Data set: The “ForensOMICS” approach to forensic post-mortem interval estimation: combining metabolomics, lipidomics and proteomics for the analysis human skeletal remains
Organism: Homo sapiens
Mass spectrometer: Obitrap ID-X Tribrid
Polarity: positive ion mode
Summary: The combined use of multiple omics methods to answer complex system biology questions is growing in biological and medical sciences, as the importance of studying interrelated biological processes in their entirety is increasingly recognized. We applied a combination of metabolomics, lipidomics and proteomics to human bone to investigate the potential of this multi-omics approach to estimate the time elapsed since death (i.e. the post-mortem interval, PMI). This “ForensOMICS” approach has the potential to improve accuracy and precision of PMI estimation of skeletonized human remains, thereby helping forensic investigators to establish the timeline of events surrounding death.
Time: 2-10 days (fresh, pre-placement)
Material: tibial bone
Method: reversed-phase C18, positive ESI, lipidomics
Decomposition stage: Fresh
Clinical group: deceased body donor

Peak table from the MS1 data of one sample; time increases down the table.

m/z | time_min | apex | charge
840.6552 | 8.31 | 9.0e5 | -
924.6423 | 8.31 | 8.2e5 | -
926.7953 | 8.31 | 8.1e5 | -
687.9355 | 8.32 | 7.0e5 | -
818.6511 | 8.33 | 3.6e6 | 1
808.6311 | 8.33 | 2.4e6 | 1
833.6501 | 8.33 | 1.6e6 | -
714.5894 | 8.33 | 1.4e6 | 1
803.6643 | 8.33 | 9.1e5 | -
967.6650 | 8.35 | 6.4e5 | -
712.6092 | 8.36 | 1.6e6 | 1
823.6481 | 8.36 | 8.2e5 | -
762.6254 | 8.37 | 2.5e6 | 1
848.6973 | 8.37 | 2.5e6 | -
875.7162 | 8.37 | 1.2e6 | -
807.6405 | 8.37 | 9.9e5 | -
882.7419 | 8.37 | 9.5e5 | -
829.6170 | 8.37 | 9.0e5 | -
984.7426 | 8.37 | 7.6e5 | -
509.6998 | 8.37 | 7.0e5 | -
651.1226 | 8.37 | 6.2e5 | -
369.3531 | 8.40 | 1.7e6 | -
483.8797 | 8.40 | 8.7e5 | -
994.7550 | 8.41 | 3.1e6 | 1
708.5786 | 8.41 | 1.6e6 | 1
933.7179 | 8.41 | 1.3e6 | -
926.7628 | 8.41 | 1.1e6 | -
779.6229 | 8.41 | 1.0e6 | -
549.4891 | 8.41 | 8.9e5 | -
549.0637 | 8.41 | 7.8e5 | -
956.7811 | 8.42 | 1.9e6 | 1
584.5260 | 8.42 | 1.8e6 | 1
1020.7705 | 8.42 | 1.4e6 | -
960.8229 | 8.42 | 7.5e5 | -
1022.7826 | 8.42 | 7.4e5 | -
1019.8320 | 8.42 | 7.2e5 | -
854.6716 | 8.43 | 1.8e6 | 1
857.6895 | 8.43 | 1.2e6 | -
660.5577 | 8.43 | 1.0e6 | -
593.0894 | 8.43 | 8.5e5 | -
844.6677 | 8.44 | 2.2e6 | 1
887.6103 | 8.44 | 9.8e5 | -
767.6572 | 8.44 | 7.9e5 | -
612.4282 | 8.44 | 6.6e5 | -
843.7088 | 8.44 | 6.5e5 | -
910.1254 | 8.45 | 9.4e5 | -
539.3854 | 8.45 | 9.3e5 | -
929.7619 | 8.45 | 3.1e6 | -
856.6859 | 8.45 | 2.2e6 | -
844.5873 | 8.45 | 9.3e5 | -
711.5968 | 8.45 | 8.2e5 | -
709.9486 | 8.45 | 8.1e5 | -
810.6804 | 8.45 | 8.1e5 | -
873.6994 | 8.45 | 7.5e5 | -
656.5323 | 8.45 | 6.5e5 | -
534.3879 | 8.46 | 8.9e5 | -
583.0767 | 8.46 | 8.7e5 | -
598.0866 | 8.46 | 6.5e5 | -
575.5044 | 8.47 | 2.4e6 | 1
700.6097 | 8.47 | 1.8e6 | 1
753.9740 | 8.47 | 1.4e6 | -
843.6325 | 8.47 | 1.4e6 | -
377.3275 | 8.47 | 1.2e6 | -
722.5945 | 8.47 | 1.1e6 | -
1003.7645 | 8.47 | 1.1e6 | -
984.7499 | 8.47 | 9.1e5 | -
568.7357 | 8.47 | 8.8e5 | -
1014.7973 | 8.47 | 8.5e5 | -
645.4986 | 8.47 | 8.5e5 | -
537.6777 | 8.47 | 8.2e5 | -
797.6332 | 8.47 | 7.9e5 | -
665.9220 | 8.47 | 7.8e5 | -
524.7097 | 8.47 | 7.5e5 | -
439.3834 | 8.47 | 6.9e5 | -
496.3857 | 8.47 | 6.9e5 | -
735.0245 | 8.47 | 6.5e5 | -
621.3938 | 8.47 | 6.3e5 | -
882.7020 | 8.48 | 2.6e6 | -
883.7041 | 8.48 | 2.4e6 | -
788.6425 | 8.48 | 2.3e6 | 1
827.7137 | 8.48 | 2.1e6 | 1
468.3907 | 8.48 | 2.1e6 | -
734.5954 | 8.48 | 2.0e6 | 1
923.6385 | 8.48 | 1.8e6 | 1
760.6105 | 8.48 | 1.6e6 | 1
615.4916 | 8.48 | 1.6e6 | -
997.7743 | 8.48 | 1.5e6 | -
757.6350 | 8.48 | 1.4e6 | -
819.5113 | 8.48 | 1.1e6 | -
1005.7786 | 8.48 | 1.0e6 | -
733.5580 | 8.48 | 9.8e5 | -
798.0005 | 8.48 | 9.1e5 | -
1010.7493 | 8.48 | 9.0e5 | -
1026.8535 | 8.48 | 8.7e5 | -
859.1047 | 8.48 | 7.8e5 | -
815.0790 | 8.48 | 7.7e5 | -
747.5692 | 8.48 | 7.2e5 | -
835.6851 | 8.48 | 7.0e5 | -
540.4117 | 8.48 | 6.8e5 | -
513.4204 | 8.48 | 6.5e5 | -
814.6674 | 8.49 | 1.5e6 | -
687.4335 | 8.49 | 1.4e6 | 2
837.0917 | 8.49 | 1.1e6 | -
520.3339 | 8.49 | 9.8e5 | -
757.0361 | 8.49 | 8.7e5 | -
622.4413 | 8.49 | 8.6e5 | -
727.6290 | 8.50 | 2.6e6 | -
968.1672 | 8.50 | 8.8e5 | -
849.6645 | 8.50 | 7.3e5 | -
869.6475 | 8.50 | 6.8e5 | -
1016.8120 | 8.50 | 6.3e5 | -
583.0765 | 8.52 | 1.2e6 | -
636.4471 | 8.52 | 9.3e5 | -
563.7388 | 8.52 | 8.7e5 | -
809.6994 | 8.52 | 3.9e6 | 1
781.6700 | 8.52 | 3.9e6 | -
786.6246 | 8.52 | 1.3e6 | -
848.6606 | 8.52 | 1.0e6 | -
759.5753 | 8.53 | 3.0e6 | 1
900.7314 | 8.53 | 1.7e6 | -
983.2587 | 8.54 | 1.5e6 | -
874.6769 | 8.55 | 8.0e5 | -
807.6850 | 8.56 | 2.7e6 | -
984.2578 | 8.56 | 1.5e6 | 1
785.5912 | 8.57 | 3.4e6 | 1
835.7145 | 8.57 | 2.7e6 | 1
568.4016 | 8.57 | 1.5e6 | -
612.5484 | 8.57 | 1.0e6 | -
926.7526 | 8.57 | 9.1e5 | -
550.5556 | 8.57 | 8.7e5 | -
596.5107 | 8.57 | 8.2e5 | -
601.5202 | 8.58 | 3.1e6 | 1
945.7440 | 8.58 | 2.7e6 | -
748.6101 | 8.58 | 2.1e6 | 1
863.6797 | 8.58 | 1.8e6 | -
982.2580 | 8.58 | 1.5e6 | -
761.6538 | 8.58 | 1.5e6 | -
771.0527 | 8.58 | 1.4e6 | -
958.7340 | 8.58 | 1.3e6 | -
1024.8386 | 8.58 | 8.5e5 | -
910.1253 | 8.58 | 7.8e5 | -
469.3623 | 8.58 | 6.5e5 | -
1081.8021 | 8.59 | 2.5e6 | -
886.7289 | 8.59 | 1.5e6 | 1
584.4378 | 8.59 | 9.5e5 | -
709.9486 | 8.59 | 9.4e5 | -
859.1051 | 8.59 | 8.5e5 | -
873.6843 | 8.59 | 7.4e5 | -
1030.7923 | 8.59 | 7.0e5 | -
1000.7446 | 8.59 | 6.7e5 | -
842.6981 | 8.59 | 6.3e5 | -
641.5127 | 8.60 | 1.8e6 | 1
717.6231 | 8.60 | 1.5e6 | -
945.6511 | 8.60 | 1.2e6 | -
959.7214 | 8.60 | 1.1e6 | -
1126.8314 | 8.60 | 9.5e5 | -
843.7073 | 8.60 | 8.6e5 | -
775.9877 | 8.60 | 7.7e5 | -
985.7344 | 8.61 | 1.0e6 | -
713.0110 | 8.61 | 8.2e5 | -
867.7099 | 8.62 | 2.9e6 | -
774.6258 | 8.62 | 2.8e6 | 1
664.5887 | 8.62 | 2.0e6 | -
548.3945 | 8.62 | 2.0e6 | -
909.6241 | 8.62 | 1.5e6 | -
831.6952 | 8.62 | 1.2e6 | -
968.1673 | 8.62 | 1.2e6 | -
939.6882 | 8.62 | 1.2e6 | -
619.5307 | 8.62 | 1.1e6 | -
757.5972 | 8.62 | 1.0e6 | 1
1170.8581 | 8.62 | 9.9e5 | -
636.7812 | 8.62 | 9.2e5 | -
805.6765 | 8.62 | 8.9e5 | -
915.7647 | 8.62 | 8.6e5 | -
731.9614 | 8.62 | 8.3e5 | -
932.7162 | 8.62 | 7.8e5 | -
798.0007 | 8.62 | 7.6e5 | -
982.8326 | 8.62 | 7.6e5 | -
729.5955 | 8.62 | 7.4e5 | -
789.6144 | 8.62 | 6.7e5 | -
870.7353 | 8.63 | 3.6e6 | 1
712.5733 | 8.63 | 3.3e6 | 1
716.6199 | 8.63 | 3.1e6 | -
928.7288 | 8.63 | 2.3e6 | -
841.6940 | 8.63 | 1.7e6 | -
1008.8447 | 8.63 | 1.2e6 | -
616.9608 | 8.63 | 8.7e5 | -
519.3779 | 8.65 | 8.6e5 | -
553.7262 | 8.66 | 1.1e6 | -
549.0633 | 8.66 | 7.3e5 | -
998.7823 | 8.66 | 7.2e5 | -
1032.8068 | 8.66 | 6.7e5 | -
778.6559 | 8.67 | 3.5e6 | 1
869.7244 | 8.67 | 3.2e6 | -
901.7123 | 8.67 | 2.7e6 | 1
899.6965 | 8.67 | 2.1e6 | -
811.6066 | 8.67 | 1.5e6 | 1
1009.8481 | 8.67 | 8.2e5 | -
1015.8010 | 8.67 | 7.3e5 | -
651.4567 | 8.67 | 7.1e5 | -
